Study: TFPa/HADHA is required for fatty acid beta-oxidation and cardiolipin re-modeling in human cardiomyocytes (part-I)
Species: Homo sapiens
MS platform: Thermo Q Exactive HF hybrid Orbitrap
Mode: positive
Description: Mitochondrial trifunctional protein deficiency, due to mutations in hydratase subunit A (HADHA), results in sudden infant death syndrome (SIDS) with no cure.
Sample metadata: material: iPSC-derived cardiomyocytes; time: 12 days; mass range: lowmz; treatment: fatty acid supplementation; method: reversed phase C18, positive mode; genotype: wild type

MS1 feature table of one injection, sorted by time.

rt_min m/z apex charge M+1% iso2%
11.20 277.9103 2.2e5 - - -
11.21 369.3525 9.1e5 1 31 -
11.21 144.1383 1.3e5 - - -
11.22 381.2830 9.7e5 1 17 -
11.22 135.0838 6.2e5 - - -
11.22 961.8194 4.3e5 1 70 -
11.22 279.1771 4.3e5 - - -
11.22 145.1781 1.3e5 - - -
11.22 982.8787 5.8e5 1 72 33
11.22 279.1821 1.5e5 - - -
11.23 285.2577 1.3e5 - - -
11.24 217.9685 1.8e5 - - -
11.25 214.1086 2.4e5 - - -
11.25 1026.9405 1.3e5 1 44 -
11.25 836.8065 1.4e6 1 61 -
11.25 862.8224 1.2e6 1 68 23
11.25 214.0800 8.4e5 - - -
11.25 811.7942 2.8e5 - - -
11.25 130.1534 2.7e5 - - -
11.25 214.0700 2.2e5 - - -
11.25 212.1972 1.3e5 - - -
11.26 841.7620 9.6e5 1 73 19
11.26 867.7775 7.0e5 1 71 21
11.26 563.5397 4.6e5 1 32 -
11.26 906.8838 3.6e5 1 81 -
11.26 815.7461 3.0e5 - - -
11.26 987.8328 2.3e5 - - -
11.26 158.1539 2.1e5 - - -
11.26 142.9964 1.9e5 - - -
11.26 920.8988 1.7e5 1 43 -
11.27 186.0545 1.9e5 - - -
11.27 129.1023 6.8e5 - - -
11.27 810.7905 4.5e5 - - -
11.27 838.8129 3.2e5 - - -
11.27 537.5240 2.9e5 - - -
11.27 1008.8936 2.7e5 1 68 -
11.27 589.5556 2.4e5 - - -
11.27 932.9000 2.0e5 1 72 -
11.27 889.8381 1.4e5 1 39 -
11.28 888.8361 1.5e5 - - -
11.29 149.0306 2.4e5 - - -
11.29 146.1540 1.4e5 - - -
11.29 988.8377 1.3e5 - - -
11.30 214.1017 1.1e6 - - -
11.30 214.1054 4.6e5 - - -
11.30 214.9524 2.6e5 - - -
11.30 214.1476 2.2e5 - - -
11.30 210.3152 1.8e5 - - -
11.30 315.2103 1.5e5 - - -
11.30 214.0705 2.3e5 - - -
11.30 280.1536 1.3e5 - - -
11.31 218.9198 2.3e5 - - -
11.32 368.2701 2.8e5 - - -
11.32 210.3124 1.9e5 - - -
11.32 323.1965 7.6e5 - - -
11.32 239.2247 3.0e5 - - -
11.32 130.1532 2.7e5 - - -
11.32 691.4178 2.6e5 - - -
11.33 124.0870 3.5e5 - - -
11.33 353.2517 2.9e5 - - -
11.33 580.2961 2.3e5 - - -
11.33 214.0337 2.1e5 - - -
11.33 912.8367 2.0e5 1 36 -
11.34 211.1936 1.0e6 - - -
11.34 537.3948 2.3e5 - - -
11.35 236.0730 9.6e5 - - -
11.35 338.2327 7.8e5 - - -
11.35 224.2008 2.0e5 - - -
11.35 415.2114 1.9e5 - - -
11.35 142.9965 1.8e5 - - -
11.35 415.2726 1.6e5 - - -
11.35 316.7765 1.3e5 - - -
11.36 692.4215 1.4e5 - - -
11.36 189.0733 1.3e5 - - -
11.37 213.1909 3.7e5 - - -
11.37 214.1122 1.9e5 - - -
11.37 317.1148 6.2e5 - - -
11.37 200.1920 1.4e5 - - -
11.37 196.1447 1.4e5 - - -
11.38 227.2064 3.3e5 - - -
11.38 350.2543 2.1e5 - - -
11.38 164.9206 1.7e5 - - -
11.38 283.8399 1.5e5 - - -
11.38 281.8427 1.5e5 - - -
11.38 212.1973 1.3e5 - - -
11.39 130.1615 5.4e5 - - -
11.39 579.2929 5.0e5 - - -
11.39 371.2404 2.5e5 - - -
11.39 339.2362 2.0e5 - - -
11.39 372.7380 1.7e5 - - -
11.39 279.1821 1.3e5 - - -
11.39 213.2317 1.9e5 - - -
11.39 429.2401 1.8e5 - - -
11.39 208.8911 1.7e5 - - -
11.39 258.8177 1.6e5 - - -
11.40 225.2092 8.5e5 - - -
11.40 256.8206 3.2e5 - - -
11.40 196.8652 2.0e5 - - -
11.40 237.0762 1.5e5 - - -
11.40 430.6971 1.4e5 - - -
